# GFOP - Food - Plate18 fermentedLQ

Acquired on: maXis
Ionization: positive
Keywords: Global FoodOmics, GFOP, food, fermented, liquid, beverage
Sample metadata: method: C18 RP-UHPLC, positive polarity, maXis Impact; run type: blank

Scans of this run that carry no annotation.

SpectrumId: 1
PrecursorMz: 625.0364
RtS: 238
productMz: [622.0289, 623.0314, 540.0057, 558.0173, 477.9888]
relInt: [100, 17, 11, 4, 4]

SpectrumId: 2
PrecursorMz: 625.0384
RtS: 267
productMz: [622.0290, 623.0319, 540.0059, 477.9889, 558.0150]
relInt: [100, 17, 12, 5, 4]

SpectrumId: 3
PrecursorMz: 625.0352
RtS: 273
productMz: [622.0289, 623.0323, 540.0054, 477.9882, 558.0160]
relInt: [100, 17, 12, 4, 4]

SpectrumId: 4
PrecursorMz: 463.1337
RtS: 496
productMz: [299.0620, 225.0415, 223.0636, 300.0593, 281.0514, 224.0581, 226.0431, 285.0091, 301.0607, 227.0407, 149.0436, 355.0739, 282.0541, 207.0341, 167.0538, 357.0656, 297.0764, 286.0109]
relInt: [100, 72, 62, 25, 18, 16, 16, 15, 14, 12, 11, 10, 9, 7, 7, 6, 5, 5]

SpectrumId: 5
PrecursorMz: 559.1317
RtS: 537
productMz: [559.1322, 357.0656, 223.0615, 300.0639, 301.0553, 225.0603, 226.0435, 225.0416, 299.0604, 358.0670, 287.0070, 227.0389, 224.0642, 356.0689, 282.0518, 285.0078, 298.0802, 268.9940]
relInt: [100, 11, 6, 5, 5, 5, 5, 4, 4, 4, 4, 4, 4, 4, 3, 3, 2, 2]

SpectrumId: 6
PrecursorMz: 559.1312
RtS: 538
productMz: [559.1321, 301.0581, 357.0695, 223.0608, 358.0726, 300.0606, 224.0695, 227.0365, 225.0583, 355.0695, 287.0013]
relInt: [100, 10, 8, 7, 6, 6, 6, 5, 5, 4, 3]

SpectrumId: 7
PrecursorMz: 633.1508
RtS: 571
productMz: [633.1516, 357.0686, 223.0636, 355.0685, 361.0289, 356.0700, 285.0063, 358.0679, 300.0599, 301.0570, 287.0084, 225.0511, 431.0846, 286.0107, 359.0305, 299.0529, 227.0401, 371.0996]
relInt: [100, 17, 9, 9, 6, 5, 5, 5, 4, 4, 4, 4, 4, 4, 3, 3, 2, 2]

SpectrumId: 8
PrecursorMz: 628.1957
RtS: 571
productMz: [355.0690, 223.0626, 299.0612, 285.0089, 356.0709, 359.0279, 225.0422, 371.0989, 357.0673, 300.0617, 281.0511, 224.0641, 301.0611, 167.0551, 373.0797, 360.0288, 429.0882, 266.9993]
relInt: [100, 56, 55, 36, 36, 34, 32, 23, 19, 15, 13, 13, 10, 10, 8, 8, 8, 8]

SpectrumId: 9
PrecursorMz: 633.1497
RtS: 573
productMz: [633.1497, 357.0668, 355.0694, 358.0692, 361.0284, 301.0560, 225.0440, 223.0607, 371.0999, 285.0081, 299.0645, 356.0700, 431.0886, 373.1017, 286.0106, 91.0557, 359.0623, 300.0654]
relInt: [100, 15, 8, 6, 6, 5, 5, 4, 4, 3, 3, 3, 3, 3, 3, 3, 3, 2]

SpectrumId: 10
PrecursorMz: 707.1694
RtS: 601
productMz: [707.1693, 357.0635, 223.0637, 356.0716, 361.0262, 355.0690, 299.0609, 224.0629, 358.0684, 359.0293, 287.0108, 225.0529, 360.0286, 285.0091, 286.0157, 373.0992, 430.0938, 431.0868]
relInt: [100, 8, 7, 6, 5, 5, 5, 3, 3, 3, 3, 3, 2, 2, 2, 2, 2, 2]

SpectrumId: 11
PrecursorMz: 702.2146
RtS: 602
productMz: [355.0690, 299.0616, 359.0276, 223.0646, 356.0696, 371.1016, 285.0106, 357.0671, 225.0412, 429.0884, 300.0625, 361.0260, 281.0519, 167.0554, 360.0273, 445.1203, 297.0821, 341.0167]
relInt: [100, 45, 43, 42, 36, 23, 23, 21, 18, 17, 14, 12, 12, 11, 11, 11, 10, 9]

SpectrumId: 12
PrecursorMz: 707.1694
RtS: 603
productMz: [707.1699, 357.0709, 361.0249, 356.0683, 223.0621, 299.0595, 225.0441, 355.0702, 227.0404, 285.0057, 301.0571, 431.0928, 300.0660, 443.3119]
relInt: [100, 11, 10, 8, 8, 7, 6, 6, 5, 5, 5, 5, 4, 4]

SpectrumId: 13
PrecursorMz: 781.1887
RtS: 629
productMz: [781.1902, 355.0718, 357.0665, 184.0724, 356.0673, 299.0632, 223.0594, 429.0913, 285.0064, 372.0989, 301.0532, 358.0654, 430.0890, 359.0222, 431.0896, 371.1009, 361.0274, 373.0986]
relInt: [100, 21, 14, 13, 12, 8, 7, 7, 6, 6, 6, 5, 5, 5, 5, 5, 4, 4]

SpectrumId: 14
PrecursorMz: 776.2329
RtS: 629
productMz: [355.0702, 299.0606, 356.0718, 359.0262, 223.0623, 184.0697, 371.1029, 285.0053, 429.0902, 372.1013, 300.0646, 357.0678, 281.0508, 360.0253, 373.1008, 297.0826, 430.0899, 225.0440]
relInt: [100, 63, 42, 41, 34, 33, 31, 22, 21, 19, 19, 19, 18, 13, 13, 12, 12, 11]

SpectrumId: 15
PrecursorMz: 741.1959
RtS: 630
productMz: [299.0605, 359.0299, 167.0548, 415.0367, 239.0962, 355.0700, 225.0428, 300.0622, 149.0443, 360.0279, 147.0648, 281.0484, 429.0880, 341.0161, 361.0282, 285.0092, 301.0619, 344.9745]
relInt: [100, 49, 43, 31, 27, 24, 24, 24, 23, 23, 20, 18, 18, 14, 14, 12, 12, 11]

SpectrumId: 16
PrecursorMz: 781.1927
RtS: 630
productMz: [781.1844, 355.0703, 357.0663, 356.0682, 184.0714, 359.0302, 300.0593, 361.0286, 225.0472, 301.0617, 299.0637, 223.0637, 360.0273, 286.0073, 373.0955, 431.0819, 224.0651, 372.1048]
relInt: [100, 16, 16, 11, 11, 8, 8, 8, 7, 6, 6, 6, 6, 5, 5, 5, 5, 5]

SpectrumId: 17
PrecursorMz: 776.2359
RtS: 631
productMz: [355.0696, 299.0603, 184.0732, 359.0258, 371.1007, 223.0639, 356.0753, 285.0071, 429.0869, 357.0702, 372.1000, 281.0484, 297.0814, 430.0929, 300.0600, 341.0214, 149.0428, 360.0334]
relInt: [100, 45, 43, 36, 36, 31, 28, 24, 22, 21, 17, 13, 12, 12, 11, 10, 10, 10]

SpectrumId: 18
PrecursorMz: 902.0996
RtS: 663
productMz: [902.1025, 599.5112, 899.6329, 475.2844, 87.0458]
relInt: [100, 5, 5, 4, 4]

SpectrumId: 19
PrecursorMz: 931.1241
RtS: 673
productMz: [931.1201, 877.7238, 878.7311, 575.5031, 707.4597, 928.6313, 649.4120, 599.5124, 605.5469]
relInt: [100, 13, 5, 4, 4, 3, 3, 3, 3]

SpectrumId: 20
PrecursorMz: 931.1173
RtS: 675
productMz: [931.1185, 877.7271, 575.5044, 878.7296, 337.1668, 602.5295]
relInt: [100, 15, 8, 5, 4, 4]

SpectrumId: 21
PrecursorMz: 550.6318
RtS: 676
productMz: [550.6289]
relInt: [100]

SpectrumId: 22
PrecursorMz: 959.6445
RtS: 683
productMz: [959.6409, 904.7485, 901.7224, 902.7452, 903.7444, 591.3794, 80.9489, 707.4543, 877.7443, 475.2854]
relInt: [100, 12, 12, 11, 10, 6, 4, 4, 4, 4]

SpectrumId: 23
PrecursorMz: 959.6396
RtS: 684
productMz: [959.6402, 903.7436, 901.7269, 902.7270, 904.7409, 87.0457, 877.7286, 99.0791]
relInt: [100, 13, 10, 9, 5, 5, 4, 3]

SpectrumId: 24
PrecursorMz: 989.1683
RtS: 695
productMz: [989.1640, 903.7506, 986.6879]
relInt: [100, 6, 4]

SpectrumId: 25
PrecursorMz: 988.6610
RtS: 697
productMz: [988.6632, 903.7512, 986.6808]
relInt: [100, 6, 5]

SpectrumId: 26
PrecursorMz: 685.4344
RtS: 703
productMz: [685.4368, 670.7740]
relInt: [100, 3]

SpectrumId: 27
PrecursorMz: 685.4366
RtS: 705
productMz: [685.4364, 683.4357]
relInt: [100, 1]

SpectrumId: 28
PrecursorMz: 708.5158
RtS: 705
productMz: [607.3905, 663.4540, 551.3284, 495.2645, 664.4559, 552.3345, 608.3921, 496.2689, 665.4590, 497.2699, 439.2094, 553.3340, 609.4037, 607.2827]
relInt: [100, 84, 83, 75, 40, 35, 32, 21, 8, 8, 7, 7, 5, 4]

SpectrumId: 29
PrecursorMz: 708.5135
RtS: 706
productMz: [551.3281, 607.3920, 663.4535, 495.2653, 608.3936, 552.3319, 664.4583, 496.2685, 439.2026, 665.4579, 609.3994, 553.3371]
relInt: [100, 88, 77, 65, 48, 43, 37, 25, 14, 11, 10, 5]

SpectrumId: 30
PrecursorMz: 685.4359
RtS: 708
productMz: [685.4363, 683.4407]
relInt: [100, 1]

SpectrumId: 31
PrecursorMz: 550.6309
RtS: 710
productMz: [550.6286, 547.3590, 298.3419]
relInt: [100, 4, 4]

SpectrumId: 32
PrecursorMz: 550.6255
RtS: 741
productMz: [550.6295, 298.3485]
relInt: [100, 4]

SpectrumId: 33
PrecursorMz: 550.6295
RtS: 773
productMz: [550.6288, 550.5133]
relInt: [100, 5]

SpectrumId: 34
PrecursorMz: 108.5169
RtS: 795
productMz: [99.9482, 90.9481, 87.0041, 97.0094, 72.9381, 100.9449, 106.0131, 101.9465, 96.0090, 92.9492, 57.9388]
relInt: [100, 34, 19, 19, 14, 11, 9, 9, 7, 6, 5]

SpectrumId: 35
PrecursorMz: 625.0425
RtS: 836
productMz: [622.0286, 623.0310, 540.0051, 477.9885]
relInt: [100, 18, 11, 4]
